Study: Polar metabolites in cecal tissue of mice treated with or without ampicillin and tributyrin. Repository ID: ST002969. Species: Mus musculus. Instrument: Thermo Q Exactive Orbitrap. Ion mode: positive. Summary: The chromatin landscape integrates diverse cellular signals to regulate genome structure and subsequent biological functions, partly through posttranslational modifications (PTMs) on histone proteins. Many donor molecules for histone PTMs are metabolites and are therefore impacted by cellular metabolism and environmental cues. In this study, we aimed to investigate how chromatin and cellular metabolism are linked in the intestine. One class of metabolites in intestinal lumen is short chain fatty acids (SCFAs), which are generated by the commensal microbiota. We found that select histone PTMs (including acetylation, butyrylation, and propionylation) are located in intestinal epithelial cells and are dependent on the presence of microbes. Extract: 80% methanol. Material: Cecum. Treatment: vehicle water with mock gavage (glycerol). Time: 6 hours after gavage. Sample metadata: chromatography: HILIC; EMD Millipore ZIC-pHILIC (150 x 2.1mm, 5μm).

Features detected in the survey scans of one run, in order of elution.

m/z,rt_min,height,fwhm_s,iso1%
74.024,15.63,6.8e5,17,-
245.061,15.63,4.6e5,15,23
139.055,15.63,4.6e5,15,-
204.087,15.63,3.4e5,15,-
70.029,15.63,1.1e5,13,-
271.104,15.63,8.8e4,19,-
135.042,15.63,8.2e4,13,-
233.161,15.63,8.1e4,13,-
338.182,15.63,7.8e4,12,-
92.046,15.63,6.8e4,15,-
244.093,15.63,6.7e4,21,-
511.097,15.64,5.9e5,12,17
559.159,15.64,2.4e5,29,35
527.071,15.64,1.9e5,13,17
515.112,15.64,1.5e5,13,16
593.089,15.64,8.8e4,13,19
112.050,15.67,5.1e5,19,-
157.061,15.67,2.5e5,15,-
285.119,15.67,1.7e5,19,-
241.118,15.67,1.7e5,12,-
378.071,15.67,1.2e5,15,-
245.124,15.67,1.1e5,8,-
70.065,15.67,7.9e4,17,-
198.037,15.67,7.3e4,13,-
735.170,15.67,7.1e4,13,26
265.072,15.70,3.8e5,73,-
275.052,15.70,2.1e5,17,-
219.134,15.70,1.3e5,13,-
60.056,15.70,7.5e4,25,-
158.045,15.73,3.4e5,13,-
232.140,15.73,1.7e5,23,-
203.055,15.73,8.1e4,44,-
222.097,15.73,6.4e4,21,-
104.107,15.76,4.1e5,10,-
178.071,15.76,2.2e5,13,-
274.103,15.76,1.8e5,29,-
249.108,15.76,9.8e4,15,-
306.058,15.79,6.8e5,10,8
114.091,15.79,4.4e5,36,8
135.101,15.79,2.9e5,214,-
367.016,15.79,1.0e5,13,-
360.076,15.79,9.4e4,44,-
226.180,15.79,9.3e4,170,-
332.156,15.79,8.6e4,13,-
214.047,15.79,8.0e4,15,-
273.144,15.79,7.9e4,25,-
195.003,15.83,6.9e5,15,-
120.065,15.83,2.9e5,133,-
199.017,15.83,2.0e5,15,-
210.977,15.83,1.9e5,15,-
219.097,15.83,1.6e5,23,-
256.081,15.83,1.1e5,37,-
220.081,15.83,9.4e4,48,-
283.140,15.83,6.9e4,17,-
353.020,15.83,6.3e4,12,-
439.157,15.83,7.3e4,38,-
140.011,15.86,4.8e5,13,-
345.034,15.86,4.3e5,12,-
104.107,15.86,4.0e5,13,-
190.047,15.86,2.6e5,15,-
188.055,15.86,1.0e5,21,-
250.998,15.86,9.9e4,19,-
276.084,15.86,9.4e4,15,-
305.145,15.86,8.4e4,19,-
333.140,15.86,7.3e4,13,-
212.055,15.86,6.8e4,15,-
204.134,15.86,6.3e4,23,-
302.063,15.89,2.3e5,17,-
200.055,15.89,7.8e4,17,-
249.054,15.89,7.8e4,17,-
356.087,15.89,7.1e4,15,-
582.061,15.90,2.7e5,15,17
598.035,15.90,1.3e5,15,18
73.007,15.92,2.0e5,8,-
497.057,15.93,2.4e5,13,14
771.167,15.93,1.1e5,13,24
519.040,15.93,9.9e4,13,13
284.053,15.95,2.3e5,19,-
391.171,15.95,7.1e4,17,-
600.225,15.96,1.2e5,25,25
325.043,15.99,6.6e5,13,11
151.035,15.99,2.3e5,54,-
144.102,15.99,2.2e5,21,-
315.080,15.99,2.0e5,13,-
369.249,15.99,1.6e5,21,24
97.028,15.99,1.3e5,13,-
250.092,15.99,1.0e5,34,-
280.674,15.99,9.3e4,13,-
295.113,15.99,7.8e4,17,-
383.228,15.99,7.5e4,19,-
215.655,15.99,6.8e4,15,-
497.116,15.99,1.6e5,17,39
639.125,15.99,1.2e5,17,27
752.073,15.99,8.9e4,12,23
212.067,16.02,2.8e5,17,-
185.128,16.02,2.2e5,23,24
176.067,16.02,2.0e5,15,-
73.006,16.02,2.0e5,27,-
260.053,16.02,1.5e5,13,-
214.647,16.02,1.3e5,15,-
316.103,16.02,9.3e4,31,-
332.145,16.02,9.2e4,15,-
296.064,16.02,8.9e4,21,-
188.092,16.02,7.4e4,15,-
170.081,16.02,7.2e4,85,-
318.129,16.02,6.5e4,50,-
168.077,16.02,6.3e4,21,-
855.066,16.03,1.4e5,13,26
450.019,16.06,2.3e5,15,11
465.993,16.06,1.1e5,15,-
268.081,16.08,6.5e4,25,-
262.103,16.11,2.0e5,35,-
264.108,16.11,7.8e4,21,-
165.055,16.11,6.3e4,13,-
630.072,16.12,1.9e5,15,18
646.045,16.12,9.1e4,15,25
104.107,16.15,5.6e5,13,-
197.056,16.15,2.0e5,13,-
353.134,16.15,1.1e5,17,-
168.065,16.15,8.6e4,17,-
227.066,16.15,6.4e4,17,-
199.132,16.15,6.3e4,19,-
776.084,16.15,7.1e4,15,26
239.139,16.18,7.2e5,175,-
204.087,16.18,7.1e5,15,9
219.134,16.18,6.6e5,15,8
214.091,16.18,6.1e5,174,-
301.152,16.18,4.6e5,15,11
357.249,16.18,2.9e5,19,18
205.155,16.18,2.7e5,21,9
235.092,16.18,2.0e5,15,-
138.055,16.18,1.4e5,15,-
247.140,16.18,1.4e5,23,-
296.097,16.18,1.2e5,15,-
277.139,16.18,1.2e5,17,-
242.066,16.18,1.1e5,13,-
336.048,16.18,6.9e4,13,-
664.172,16.18,4.3e5,15,25
625.116,16.18,9.0e4,17,26
324.059,16.21,7.5e5,15,11
100.076,16.21,5.0e5,33,-
192.032,16.21,4.7e5,21,8
112.050,16.21,3.6e5,19,-
179.128,16.21,3.1e5,21,22
191.066,16.21,2.1e5,25,-
292.114,16.21,1.8e5,13,-
274.092,16.21,1.7e5,15,-
292.103,16.21,1.6e5,15,-
249.144,16.21,1.1e5,19,-
196.039,16.21,9.3e4,21,-
353.062,16.21,9.1e4,11,-
114.055,16.21,8.1e4,164,-
137.610,16.21,7.5e4,13,-
749.108,16.22,2.3e5,13,23
569.056,16.22,1.4e5,21,16
450.128,16.22,1.3e5,17,15
546.029,16.22,7.6e4,13,13
771.090,16.22,6.5e4,15,20
265.103,16.24,8.1e4,19,-
187.071,16.24,7.7e4,15,-
146.027,16.24,7.1e4,21,-
697.102,16.25,1.7e5,13,24
637.137,16.25,9.6e4,19,25
672.107,16.25,8.1e4,13,24
465.079,16.25,7.0e4,13,11
86.060,16.27,7.4e5,183,-
137.046,16.27,6.1e5,19,-
206.066,16.27,5.1e5,13,8
276.155,16.27,3.9e5,17,16
330.058,16.27,1.4e5,15,-
314.084,16.27,7.2e4,15,-
490.074,16.28,7.5e5,13,14
756.174,16.28,1.1e5,15,28
261.144,16.30,1.7e5,15,-
353.114,16.30,1.7e5,21,-
256.165,16.30,8.8e4,166,-
387.010,16.30,8.2e4,13,-
245.042,16.30,7.6e4,21,-
220.004,16.30,7.3e4,25,-
371.036,16.30,6.7e4,19,-
631.094,16.31,1.5e5,13,18
283.045,16.34,6.2e5,17,-
255.134,16.34,1.1e5,170,-
253.122,16.34,1.1e5,73,-
271.105,16.34,8.3e4,39,-
191.111,16.34,7.3e4,170,-
293.170,16.34,6.7e4,17,-
512.057,16.34,7.1e4,17,18
188.176,16.37,2.0e5,27,-
129.138,16.37,1.6e5,44,-
143.030,16.37,1.2e5,23,-
305.027,16.37,1.1e5,17,-
333.165,16.37,1.0e5,25,-
337.171,16.37,8.4e4,17,-
424.064,16.37,7.1e4,16,-
172.097,16.37,6.4e4,158,-
335.135,16.37,6.3e4,14,-
469.106,16.38,9.9e4,19,18
164.008,16.40,4.7e5,19,-
122.081,16.40,2.2e5,127,-
